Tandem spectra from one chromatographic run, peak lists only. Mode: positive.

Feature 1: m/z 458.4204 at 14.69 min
156.1120 7
174.1199 47
325.3099 80
440.3664 8
441.2737 2
458.4168 100

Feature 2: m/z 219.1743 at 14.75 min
82.1174 4
95.1272 9
107.1221 13
118.9944 6
130.0705 13
139.0614 6
144.1774 15
147.0788 14
159.1066 54
160.0921 6
172.9761 12
177.1415 23
177.9626 14
184.2234 3
191.1824 7
193.0254 6
201.1021 51
203.1456 100

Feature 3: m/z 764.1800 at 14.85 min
657.0963 12
729.0896 11
744.7783 2
745.5735 4
747.0006 100

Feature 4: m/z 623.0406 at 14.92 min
221.1275 3
400.9463 12
460.9101 7
534.9140 100
535.7825 3
537.8606 3
562.7477 3
563.4329 3
565.0151 4
567.3461 2
605.4185 6
614.8940 2

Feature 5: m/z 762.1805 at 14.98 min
147.0659 21
149.0451 41
167.0555 4
207.0325 6
221.0846 18
223.0639 22
225.0432 9
239.0952 3
266.9998 7
281.0514 33
285.0096 8
299.0627 13
326.9657 8
341.0175 11
344.9760 6
355.0705 39
359.0305 5
400.9852 100
415.0376 23
418.9959 22
460.9520 20
475.0036 36
489.0556 24
534.9712 46
549.0227 5
563.0764 3

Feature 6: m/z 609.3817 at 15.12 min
347.2212 5
352.9903 4
363.2642 21
419.1799 83
451.2305 3
467.4260 3
469.2517 5
470.2935 4
475.3101 100
493.9438 4
523.3453 3
524.0678 9
524.8969 6
526.8876 5
527.7787 4
547.3511 4
549.2302 23
550.5311 12
551.2112 26
553.2573 14
567.1669 3
571.0643 6
572.9630 11
573.7211 4
578.9299 3
591.2040 29
592.4288 30
597.8288 5

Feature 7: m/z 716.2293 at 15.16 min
147.0658 4
149.0451 10
163.0605 3
207.0326 4
221.0846 6
223.0639 14
225.0435 7
237.0795 63
266.9992 17
281.0513 31
285.0099 21
299.0621 14
311.0984 4
341.0181 52
355.0704 100
359.0289 25
371.1017 5
415.0381 3
429.0893 16

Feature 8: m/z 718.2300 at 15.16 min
147.0659 8
149.0450 20
223.0641 23
225.0469 10
237.0798 90
238.0806 24
239.0765 30
266.9998 17
268.9972 12
281.0512 32
282.0522 12
283.0491 19
285.0100 25
286.0105 9
287.0067 16
299.0619 18
301.0597 8
341.0178 44
342.0190 30
343.0160 52
355.0707 83
356.0710 50
357.0685 100
359.0292 23
360.0293 14
361.0279 26
429.0878 10
431.0886 19

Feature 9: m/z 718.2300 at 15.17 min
223.1018 2
281.0367 2
283.1062 2
297.1117 3
299.0532 4
355.1586 8
356.1218 5
357.0894 9
371.0995 8
372.1082 5
373.0919 10
429.0806 19
430.0831 17
431.0792 40
445.1257 11
446.1270 10
447.1111 27
521.2158 6
653.1383 10
667.0565 2
667.8082 5
669.0757 100
683.1712 42

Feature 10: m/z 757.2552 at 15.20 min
442.5155 23
449.1962 24
457.2620 23
497.4590 29
500.2512 31
503.1807 21
537.3991 22
603.2879 25
627.1763 20
637.5106 20
641.7918 55
655.2587 28
657.8517 28
672.1399 77
673.0366 85
675.5688 20
685.6046 39
694.1752 20
696.9351 34
697.8705 45
698.7091 49
699.3369 45
700.0087 42
713.1223 53
715.4343 20
739.6371 100
740.5963 48
741.7795 72

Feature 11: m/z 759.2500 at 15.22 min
184.1085 46
281.1783 47
282.7640 53
284.9425 27
407.2545 21
409.4346 44
428.9427 54
510.8951 29
523.1178 39
630.3174 22
644.1050 24
665.5657 25
673.5449 66
674.8898 100
677.3972 29
681.3598 27
685.2646 29
697.1191 27
699.3421 77
700.2349 20
701.1838 86
702.1533 26
703.5278 22
714.9227 32
724.1080 24
740.7367 82
741.6943 88
742.6398 23

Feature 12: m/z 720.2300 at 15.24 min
283.1507 3
299.1921 3
355.1024 4
357.0198 10
358.1818 3
359.1341 3
371.1804 2
372.1783 4
373.1953 10
374.1494 4
375.1187 6
429.2383 6
430.2352 7
431.1260 29
432.1863 20
433.1869 24
445.1793 3
446.2142 7
447.1250 22
448.1461 11
449.1472 20
523.2252 7
654.6068 5
655.2881 5
669.4222 6
670.4445 24
671.1832 100
685.1465 52

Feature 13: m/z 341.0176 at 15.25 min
324.9870 18
326.9653 1
341.0184 100

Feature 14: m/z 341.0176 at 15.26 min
81.0820 5
95.1112 3
97.0649 6
124.0516 2
125.1598 3
137.1208 3
153.1057 3
186.1064 2
209.1876 3
265.1976 4
267.3267 5
280.1950 4
281.0019 7
283.2668 8
284.2661 3
285.3357 14
295.2892 2
296.2655 2
299.2315 4
304.9808 6
323.2526 26
324.9473 100
325.9990 68
327.0880 6
332.7787 3

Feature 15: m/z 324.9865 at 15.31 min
114.0525 18
123.1208 20
124.0933 9
135.0583 5
141.1616 11
153.1023 8
163.0726 5
168.1039 9
183.1824 8
184.1780 6
218.0990 9
230.8390 8
233.2745 14
240.9127 6
242.8442 6
251.2003 11
265.0633 65
267.0466 31
268.2365 6
269.2583 6
282.9893 13
286.9574 13
289.0022 23
291.3412 12
306.3641 10
307.2354 100
308.1213 31
314.9567 7

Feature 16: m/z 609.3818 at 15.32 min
281.0227 14
355.1440 43
419.1794 16
423.4464 13
469.4380 16
470.4131 41
475.5546 13
493.1765 13
504.9609 35
523.7818 38
524.9000 74
526.9181 21
535.1809 20
546.1794 18
546.9917 16
548.5250 31
549.2243 100
550.0812 14
551.1849 54
553.3263 22
564.7181 13
565.9707 14
571.2410 14
573.1450 35
577.3290 18
582.8044 17
591.3553 81
592.4114 59

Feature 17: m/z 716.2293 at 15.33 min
147.0660 6
149.0448 10
163.0599 3
207.0331 4
221.0846 7
223.0640 15
225.0438 6
237.0797 64
266.9993 16
281.0514 32
285.0098 17
299.0623 15
311.0973 4
341.0181 55
355.0706 100
359.0290 29
371.1013 7
429.0884 17

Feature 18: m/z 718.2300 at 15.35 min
281.0906 2
297.1832 3
299.1034 4
355.1754 7
356.2083 5
357.1317 7
371.1638 9
372.0594 6
373.1003 9
429.1061 18
430.1264 18
431.0742 38
445.1942 14
446.0660 8
447.0910 24
521.1901 6
653.1444 7
667.2963 6
669.0497 100
683.1731 40

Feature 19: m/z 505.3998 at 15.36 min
211.0699 11
249.0950 7
253.3083 8
281.0186 23
283.0694 39
284.2549 6
306.3024 14
329.1310 16
378.1801 16
385.2885 12
417.1442 7
420.1714 18
420.9114 34
423.4019 15
442.8642 25
445.0596 45
446.2084 17
447.1992 40
449.3010 9
460.9424 16
467.0598 7
469.4969 22
470.1212 14
483.1498 21
487.3009 68
488.2889 100
489.1849 52
497.4008 61

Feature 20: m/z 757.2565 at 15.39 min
310.9196 26
437.1648 16
469.3448 21
505.2101 12
624.3548 11
638.7710 13
639.6085 11
659.2227 21
668.9562 31
671.9553 100
673.0058 58
675.1566 20
679.0245 11
696.8456 29
697.5417 29
698.3707 19
699.2992 31
712.4341 11
713.0591 18
717.1681 10
718.2376 18
720.6234 12
721.4751 24
722.3807 11
735.4694 12
738.6309 16
739.4252 34
740.2999 12

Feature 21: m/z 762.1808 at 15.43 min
147.0661 14
149.0452 30
167.0559 2
221.0849 12
225.0440 3
239.0958 2
281.0516 5
400.9853 11
418.9957 3
460.9526 20
534.9712 100
549.0246 2

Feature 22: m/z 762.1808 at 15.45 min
623.0231 5
638.9792 6
655.0214 38
697.0508 3
711.1971 10
727.0528 15
728.9327 2
743.5637 8
745.0012 100
745.7198 4

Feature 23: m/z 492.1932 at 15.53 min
237.0425 100
311.0488 12
371.0611 7
385.0620 4
447.2868 39
474.8896 7

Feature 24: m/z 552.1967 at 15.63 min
239.2379 5
282.2373 28
296.3274 5
324.2910 5
365.2574 6
371.1707 6
394.4018 5
419.2923 9
420.3472 6
422.2070 6
440.1954 8
466.9149 39
467.8934 9
470.3607 75
489.2773 7
492.0792 23
493.0620 14
494.0542 11
495.0735 10
496.3104 100
506.8276 7
508.5920 5
516.2137 8
526.7541 9
533.4104 12
534.4832 27
535.3157 65
543.8210 9

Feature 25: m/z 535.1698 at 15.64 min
237.1335 5
251.2616 4
263.1707 4
281.2855 15
283.0363 5
351.2155 6
419.9046 8
438.2245 4
448.6876 4
450.6671 9
451.3623 8
452.0802 5
454.8041 6
460.8816 7
472.9936 6
474.3282 4
475.7226 9
477.0734 11
478.0187 25
479.1851 12
491.9603 4
499.9207 8
503.1049 61
515.1682 7
517.5511 22
518.5104 61
519.1232 100
527.4214 20

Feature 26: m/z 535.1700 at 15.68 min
255.2831 10
256.2703 8
371.2271 17
387.0303 15
403.1903 7
408.2846 10
415.1644 9
417.3694 8
418.7166 11
422.4211 12
435.2299 9
449.7677 16
450.7585 22
452.5089 10
461.4218 8
474.7131 29
475.5143 38
477.1447 31
477.9518 10
479.4210 16
491.1637 11
493.2625 12
499.2192 22
505.9897 9
516.5444 24
517.3864 100
518.2809 31
526.7698 25

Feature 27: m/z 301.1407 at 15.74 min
177.1286 1
189.0201 1
227.0860 2
231.2505 1
240.1909 16
241.1523 2
245.1404 3
258.2781 1
259.1840 1
265.1189 1
273.2557 1
283.3156 6
301.1451 100

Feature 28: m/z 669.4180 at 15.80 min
225.1005 3
367.1326 4
385.9729 3
390.9229 3
485.6849 2
533.2513 3
565.0427 6
583.9542 5
584.9097 10
586.9572 4
595.1389 5
606.2720 9
607.0110 3
609.1766 7
611.2694 100
613.1406 7
625.6307 5
631.0493 4
633.0043 10
634.3698 3
637.5015 3
642.6864 4
650.4194 6
651.3691 18
652.4854 12
653.2718 4
654.1148 4

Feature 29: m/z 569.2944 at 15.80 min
401.1078 19
457.1700 100
513.2327 16

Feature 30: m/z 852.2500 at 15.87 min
281.0631 5
282.0504 3
355.0154 22
356.0374 13
357.0540 16
371.1330 7
372.0419 4
373.0904 5
429.0592 6
431.0885 9
445.0363 8
446.0828 4
446.9879 9
464.0383 3
465.5190 4
503.0878 6
504.1353 3
505.0564 7
507.2110 12
508.3292 3
521.1697 4
579.1464 6
767.0862 5
792.4310 3
793.4360 3
794.3127 3
815.8626 15
817.0398 100

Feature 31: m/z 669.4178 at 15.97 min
283.1700 10
347.0999 10
365.0367 17
394.2735 11
413.1268 15
422.3354 13
453.9539 11
476.2671 10
495.5368 10
548.3722 38
553.6075 10
584.2687 44
584.9371 36
587.0790 24
606.2603 30
609.2131 48
611.3278 100
612.1567 15
613.3334 36
623.3293 15
624.7176 17
633.2309 41
637.4768 12
647.8326 19
651.2090 74
651.9114 18
652.5583 26
660.5851 12

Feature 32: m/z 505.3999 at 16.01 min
228.2903 12
237.0339 10
238.1193 18
239.2318 17
255.1431 14
363.2438 10
371.3615 16
399.8986 15
403.7835 13
419.8770 27
420.8240 51
423.8398 24
431.3447 18
445.1539 41
447.2198 24
449.4019 15
462.4789 12
463.4246 11
467.0927 14
468.9056 16
469.7110 24
476.1143 10
487.2936 75
488.2699 100
488.8861 25
496.1992 34
497.1296 66
505.3964 96

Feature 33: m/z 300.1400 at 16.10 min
107.9821 3
168.1009 3
197.1873 9
199.1259 3
215.2756 5
226.2256 10
230.0273 4
235.2328 3
237.1788 8
241.0613 8
242.1528 20
245.1784 7
253.1587 5
259.1421 6
272.1901 3
282.2613 33
283.1809 100
291.3220 10

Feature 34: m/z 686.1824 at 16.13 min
149.0452 2
207.0328 10
223.0640 58
225.0433 16
266.9995 12
281.0515 65
285.0100 13
297.0827 6
299.0622 31
341.0182 15
355.0706 100
359.0289 8
371.1016 5
429.0891 18
668.4388 2

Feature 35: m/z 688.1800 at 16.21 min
207.0326 13
209.0291 5
223.0641 81
224.0642 21
225.0558 26
227.0377 6
266.9988 12
268.9951 7
281.0515 74
282.0526 25
283.0483 41
285.0104 18
286.0090 6
287.0082 7
297.0852 6
299.0613 35
300.0617 15
301.0598 20
341.0180 11
342.0181 7
343.0162 15
355.0706 88
356.0706 46
357.0682 100
359.0322 6
429.0904 9
430.0910 6
431.0877 26

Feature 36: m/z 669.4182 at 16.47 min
511.3558 2
555.2102 4
584.4460 3
587.5893 5
606.5928 4
611.3657 100
634.4828 3

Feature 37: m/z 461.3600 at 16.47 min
83.1127 10
85.1172 44
99.0676 47
113.0324 9
141.0670 88
149.1176 13
155.1685 59
289.0648 100
301.3313 3
303.0829 83
307.2280 28
321.2880 22
445.1785 55
453.0474 5

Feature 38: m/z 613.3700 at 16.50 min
444.1814 7
445.1852 9
499.2416 6
500.2440 50
501.2466 100
556.3058 6
557.3097 29
613.3721 2

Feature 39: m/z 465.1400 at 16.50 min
101.0847 5
128.1588 4
128.9519 6
147.0649 10
149.0448 15
229.1716 5
252.8599 5
284.3560 5
323.8810 4
340.9920 6
342.0177 26
343.0146 52
344.0159 100
349.7343 5
360.0290 12
361.0279 26
362.0271 55
404.3246 10
405.3217 6
432.0868 39

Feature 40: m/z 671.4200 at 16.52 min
283.3472 3
311.1635 2
327.1947 2
401.1058 6
504.3293 2
525.5950 4
585.8550 19
586.8288 3
608.5927 3
611.3087 21
612.4138 100
613.3374 40
615.4858 8
633.4189 2
635.0362 5
635.6954 2
652.4925 5
653.3924 9
654.4734 7

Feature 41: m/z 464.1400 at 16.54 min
92.9683 5
147.0640 7
149.0453 13
154.0390 5
308.7621 6
341.0150 18
342.0163 16
343.0161 100
360.0323 8
361.0261 50
401.0880 5
420.9160 5
431.0861 19

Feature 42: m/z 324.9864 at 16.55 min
96.9591 4
114.1121 10
115.1472 13
121.0105 6
128.9862 7
163.0101 12
167.0850 6
191.1588 15
192.1288 7
207.2069 8
212.1719 10
236.2792 8
241.0457 8
243.1471 5
247.2696 8
251.1595 28
265.0966 6
267.1953 28
276.7126 10
279.9737 23
283.2256 13
289.2941 32
290.8670 10
293.0329 16
296.3210 18
306.2496 12
307.2933 100
308.1272 6

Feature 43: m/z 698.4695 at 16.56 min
311.3220 4
367.2091 4
600.4393 2
609.9437 3
611.3493 100
612.9086 7
613.7848 4
638.0800 4
640.1561 7
641.0657 4
680.2482 6
681.4058 14
698.4624 33

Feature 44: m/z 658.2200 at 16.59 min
163.0607 7
237.0796 100
238.0803 31
239.0764 43
311.0985 5
312.0992 3
313.0958 4

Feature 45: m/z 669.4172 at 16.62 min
237.0616 5
333.3246 5
345.3331 7
356.1626 6
357.2743 3
395.2909 3
430.1194 6
432.8664 3
483.4864 2
484.8595 2
521.2394 3
553.1885 5
563.9910 13
568.8398 3
583.4406 3
584.2770 7
606.6704 2
608.3882 4
609.3926 4
611.3778 100
612.6573 5
613.3025 2
619.3575 17
620.1403 79
650.4277 4
651.6287 12

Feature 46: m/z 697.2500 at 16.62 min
323.1504 20
395.2829 25
411.2883 23
457.1736 20
467.2468 37
469.4338 18
482.2130 18
486.2648 29
495.1852 18
511.5114 21
545.2465 47
553.9039 24
555.2454 29
581.0619 35
609.0706 18
611.7309 100
612.6694 45
615.0568 34
624.0784 15
630.6723 32
637.3743 63
638.5211 31
655.7761 15
661.2959 34
662.3916 35
676.0648 30
679.4291 48
689.0350 43

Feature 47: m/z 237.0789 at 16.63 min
73.0447 12
97.0986 12
123.1563 8
139.1559 6
140.1011 9
149.0895 13
160.2080 15
161.9791 7
178.2148 8
179.1797 12
181.2042 17
207.0949 22
218.1716 48
219.2117 100
220.1564 7
223.1066 16
228.2153 37

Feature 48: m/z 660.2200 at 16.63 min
163.0608 8
165.0575 4
237.0797 95
238.0804 52
239.0765 100
240.0779 23
241.0726 11
283.0497 2
311.1003 3
312.0996 3
313.0961 8
314.0955 3
315.0945 3

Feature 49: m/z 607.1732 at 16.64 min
133.0501 3
147.0659 5
149.0452 16
163.0609 100
181.0714 13
207.0329 8
221.0849 11
223.0276 3
225.0435 14
237.0797 55
241.0385 3
281.0516 31
297.0471 4
299.0624 16
311.0988 22
341.0186 6
355.0711 4
359.0293 4
385.1171 4
415.0382 3

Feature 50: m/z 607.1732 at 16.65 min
133.0032 8
148.9928 3
163.0412 82
181.0711 4
207.0168 4
237.0636 100
281.0025 5
311.0380 75
311.6829 3
355.0609 4
385.0232 77
429.0094 4
503.1446 2

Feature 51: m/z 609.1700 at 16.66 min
132.9714 9
149.0943 3
151.0706 3
163.0278 100
164.0068 23
165.0236 26
181.1110 5
207.0239 4
222.9423 4
237.0468 94
238.0253 36
239.0403 55
281.0434 3
282.1184 3
283.0965 4
295.0472 2
311.0707 62
312.0396 30
313.0830 55
355.0775 4
356.9718 4
385.0557 43
386.0850 28
387.0584 78
431.1351 3
505.0561 3

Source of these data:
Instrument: LTQ Velos ETD
Sample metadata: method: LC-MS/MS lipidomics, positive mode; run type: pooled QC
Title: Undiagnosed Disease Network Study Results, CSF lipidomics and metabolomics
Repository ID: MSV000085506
